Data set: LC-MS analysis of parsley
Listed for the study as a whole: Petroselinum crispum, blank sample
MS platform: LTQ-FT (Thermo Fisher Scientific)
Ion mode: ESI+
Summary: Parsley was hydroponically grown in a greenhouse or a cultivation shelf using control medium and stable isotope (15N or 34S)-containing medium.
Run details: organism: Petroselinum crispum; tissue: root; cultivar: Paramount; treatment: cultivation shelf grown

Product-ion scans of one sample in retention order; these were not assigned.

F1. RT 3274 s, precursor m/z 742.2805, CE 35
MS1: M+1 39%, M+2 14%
	[417.2904,4]
	[546.3359,4]
	[547.4542,2]
	[577.3887,7]
	[578.4564,3]
	[595.3156,15]
	[596.3912,6]
	[649.3309,2]
	[706.3979,31]
	[707.3646,18]
	[724.3301,100]
	[725.3591,46]

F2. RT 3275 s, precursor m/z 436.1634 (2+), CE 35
	[130.0607,2]
	[308.1388,15]
	[320.2555,6]
	[362.8010,100]
	[371.7469,21]
	[398.8286,10]
	[417.3365,5]
	[418.3049,4]
	[427.0766,3]
	[427.8846,2]
	[564.3047,8]
	[566.3809,3]
	[590.2166,5]
	[595.3510,3]
	[719.3288,3]

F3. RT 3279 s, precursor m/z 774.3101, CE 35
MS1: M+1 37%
	[431.2424,2]
	[573.4061,4]
	[591.3465,4]
	[608.8659,5]
	[609.5511,14]
	[626.6028,3]
	[627.3683,15]
	[644.3140,2]
	[645.2642,5]
	[663.2034,3]
	[681.3952,3]
	[699.1789,2]
	[720.3726,5]
	[738.3625,49]
	[755.7476,18]
	[756.3597,100]

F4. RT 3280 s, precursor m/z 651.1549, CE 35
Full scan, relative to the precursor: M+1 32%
	[271.1130,100]
	[403.1925,3]
	[433.0941,5]
	[475.1081,3]
	[519.1404,60]
	[565.1824,4]
	[633.3543,2]

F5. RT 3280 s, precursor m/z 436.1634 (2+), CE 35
	[308.2447,15]
	[320.3135,4]
	[362.7766,100]
	[371.6992,19]
	[372.3353,2]
	[398.7914,11]
	[417.2806,4]
	[418.3866,4]
	[427.0761,5]
	[427.8448,2]
	[564.3382,7]
	[566.2321,3]
	[590.2300,5]
	[595.3262,4]
	[719.3282,3]
	[742.3001,3]

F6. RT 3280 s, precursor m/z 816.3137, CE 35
	[593.4317,3]
	[594.3791,3]
	[611.2917,2]
	[612.3227,4]
	[651.4005,5]
	[667.4384,2]
	[668.3959,11]
	[669.3339,23]
	[685.2475,5]
	[686.2711,18]
	[687.4047,28]
	[779.7177,3]
	[780.5715,6]
	[797.9563,50]
	[798.6124,100]

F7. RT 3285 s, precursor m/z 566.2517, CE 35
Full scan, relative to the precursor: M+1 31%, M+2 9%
	[370.3196,2]
	[388.2743,100]
	[548.3815,3]

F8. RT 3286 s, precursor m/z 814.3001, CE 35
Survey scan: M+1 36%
	[435.3699,3]
	[564.3370,5]
	[592.2142,9]
	[593.3574,2]
	[610.3572,20]
	[649.3730,5]
	[650.4102,7]
	[667.2930,72]
	[668.1857,4]
	[685.2690,100]
	[721.2767,4]
	[739.4327,6]
	[778.4114,4]
	[796.3465,76]

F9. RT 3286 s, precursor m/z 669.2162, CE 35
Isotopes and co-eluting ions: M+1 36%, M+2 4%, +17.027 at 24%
	[291.3594,31]
	[323.1948,65]
	[339.1071,13]
	[341.1728,46]
	[380.3730,28]
	[491.3970,31]
	[515.4993,17]
	[522.5217,40]
	[538.9736,19]
	[540.1933,13]
	[588.5086,13]
	[601.9465,13]
	[604.8628,19]
	[623.0020,23]
	[623.8223,13]
	[625.3891,27]
	[650.4273,72]
	[651.4142,100]

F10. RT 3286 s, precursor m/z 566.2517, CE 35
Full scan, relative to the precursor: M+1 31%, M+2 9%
	[388.2954,100]
	[389.3008,27]
	[548.3395,3]

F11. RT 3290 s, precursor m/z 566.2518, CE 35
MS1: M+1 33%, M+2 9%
	[370.3170,3]
	[388.2868,100]
	[548.3077,3]

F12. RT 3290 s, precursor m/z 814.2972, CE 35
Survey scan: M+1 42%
	[435.3847,2]
	[564.3365,5]
	[575.3481,2]
	[592.3070,9]
	[593.3844,2]
	[610.2885,20]
	[649.3776,5]
	[650.4050,7]
	[667.3654,66]
	[668.3745,3]
	[685.2639,100]
	[721.3854,3]
	[739.4033,8]
	[796.3625,61]

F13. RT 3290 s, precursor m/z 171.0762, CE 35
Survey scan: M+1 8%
	[72.0063,5]
	[89.0295,44]
	[92.9466,2]
	[109.0896,6]
	[111.0730,6]
	[112.0680,3]
	[122.8535,3]
	[124.9478,9]
	[125.9684,28]
	[128.8711,16]
	[129.9299,100]
	[135.1119,8]
	[142.9323,23]
	[153.0475,59]
	[153.9895,12]
	[156.0601,3]

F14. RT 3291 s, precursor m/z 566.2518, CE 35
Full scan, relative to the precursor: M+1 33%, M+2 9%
	[371.2755,2]
	[388.3151,60]
	[389.3045,100]
	[390.3105,24]
	[549.3452,4]
	[550.4543,2]

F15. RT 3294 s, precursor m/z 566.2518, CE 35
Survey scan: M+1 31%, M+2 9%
	[388.2940,100]
	[548.3661,3]

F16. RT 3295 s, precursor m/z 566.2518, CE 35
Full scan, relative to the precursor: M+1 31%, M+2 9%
	[370.2394,2]
	[388.2879,100]
	[389.2988,25]
	[548.3661,4]

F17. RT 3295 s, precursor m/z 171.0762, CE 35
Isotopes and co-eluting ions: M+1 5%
	[71.9515,7]
	[89.0205,38]
	[109.0499,4]
	[111.0253,8]
	[112.9804,5]
	[113.9745,2]
	[125.0042,10]
	[126.0286,32]
	[130.0210,100]
	[135.1312,6]
	[142.9601,20]
	[153.0760,48]
	[154.0047,12]
	[156.1267,4]

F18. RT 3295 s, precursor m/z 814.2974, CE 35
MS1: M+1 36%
	[435.2655,2]
	[564.3195,3]
	[575.2593,2]
	[592.3428,11]
	[610.2777,20]
	[649.2946,6]
	[650.3888,6]
	[667.3813,58]
	[685.3137,100]
	[721.4099,4]
	[739.4197,7]
	[796.3419,58]

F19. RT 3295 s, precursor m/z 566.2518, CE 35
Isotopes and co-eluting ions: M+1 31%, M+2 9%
	[388.3283,54]
	[389.3065,100]
	[390.2758,17]
	[549.3156,4]

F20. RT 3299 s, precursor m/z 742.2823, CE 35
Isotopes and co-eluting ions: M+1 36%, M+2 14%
	[274.1548,3]
	[399.2919,4]
	[417.4070,4]
	[449.3649,3]
	[474.3613,2]
	[492.2977,4]
	[577.3455,48]
	[594.6876,3]
	[595.4261,35]
	[612.3987,3]
	[613.3915,7]
	[631.3114,6]
	[649.3187,8]
	[667.3468,4]
	[688.4069,4]
	[706.3298,59]
	[723.6725,10]
	[724.3329,100]

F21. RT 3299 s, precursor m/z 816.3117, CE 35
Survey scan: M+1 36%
	[594.3986,2]
	[612.2930,2]
	[651.3852,3]
	[667.4437,2]
	[668.3768,8]
	[669.3631,20]
	[685.5135,4]
	[686.2970,15]
	[687.3469,22]
	[723.4229,2]
	[780.3275,5]
	[797.3364,11]
	[798.4052,100]

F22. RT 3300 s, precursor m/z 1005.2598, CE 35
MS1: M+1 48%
	[337.2191,3]
	[519.2615,20]
	[703.2064,4]
	[857.3810,9]
	[875.3412,4]
	[968.2903,2]
	[975.1873,100]
	[986.5292,12]
	[987.3292,8]

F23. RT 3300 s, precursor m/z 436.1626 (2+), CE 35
	[308.0806,12]
	[320.1701,5]
	[362.7489,100]
	[371.7673,19]
	[398.7456,11]
	[417.2386,5]
	[418.2505,3]
	[426.6935,4]
	[427.5255,7]
	[564.2892,7]
	[590.2732,6]
	[595.3064,3]
	[719.3510,4]
	[742.4369,2]

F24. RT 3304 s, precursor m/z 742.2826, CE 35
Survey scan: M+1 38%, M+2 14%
	[274.1159,2]
	[399.2719,2]
	[417.3292,3]
	[449.2243,3]
	[474.2756,3]
	[492.3433,4]
	[577.3203,47]
	[595.3428,35]
	[613.1868,4]
	[631.3414,5]
	[649.4272,7]
	[667.4811,4]
	[688.4477,2]
	[706.4115,52]
	[724.3141,100]

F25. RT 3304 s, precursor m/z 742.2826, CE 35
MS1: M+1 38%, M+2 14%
	[399.3662,2]
	[417.2732,3]
	[449.3309,3]
	[492.2899,4]
	[577.3431,38]
	[578.3553,4]
	[595.3485,31]
	[596.3012,2]
	[613.2797,5]
	[631.4318,3]
	[649.3922,6]
	[667.3350,4]
	[706.3291,49]
	[707.3846,6]
	[724.2836,100]
	[725.2971,10]

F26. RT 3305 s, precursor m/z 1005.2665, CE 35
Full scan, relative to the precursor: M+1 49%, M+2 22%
	[519.2786,14]
	[703.1345,2]
	[975.2240,100]
	[986.4374,5]
	[987.1844,6]

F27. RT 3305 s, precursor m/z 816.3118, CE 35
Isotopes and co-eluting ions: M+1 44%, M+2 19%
	[651.2720,2]
	[668.3979,5]
	[669.3661,18]
	[685.4966,2]
	[686.2779,9]
	[687.4315,17]
	[780.3477,6]
	[798.3362,100]

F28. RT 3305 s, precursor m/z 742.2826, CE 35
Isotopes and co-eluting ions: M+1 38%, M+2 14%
	[493.3167,4]
	[577.5085,10]
	[578.3969,32]
	[579.4864,10]
	[595.5579,7]
	[596.4025,28]
	[597.3627,9]
	[614.2661,5]
	[632.4135,3]
	[650.3826,6]
	[651.4097,3]
	[668.3079,4]
	[689.3787,2]
	[706.7733,4]
	[707.4101,45]
	[708.4385,20]
	[725.3072,100]
	[726.2797,38]

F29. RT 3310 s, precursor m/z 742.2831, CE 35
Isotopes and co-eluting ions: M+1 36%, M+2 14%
	[274.1547,3]
	[399.3834,3]
	[417.3326,4]
	[449.2923,4]
	[474.2887,4]
	[492.2903,5]
	[577.3222,47]
	[595.3439,34]
	[613.3547,5]
	[631.3969,5]
	[649.4069,6]
	[667.4442,5]
	[688.3384,3]
	[706.3747,61]
	[724.3049,100]

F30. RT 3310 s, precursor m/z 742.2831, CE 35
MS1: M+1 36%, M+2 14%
	[399.2554,3]
	[417.2990,3]
	[449.2700,3]
	[492.2953,4]
	[577.3697,39]
	[578.4322,5]
	[595.3588,30]
	[596.4511,3]
	[613.3054,5]
	[631.3320,3]
	[649.3558,7]
	[667.3508,3]
	[688.4375,3]
	[706.3539,49]
	[707.3569,8]
	[724.3005,100]
	[725.3273,14]
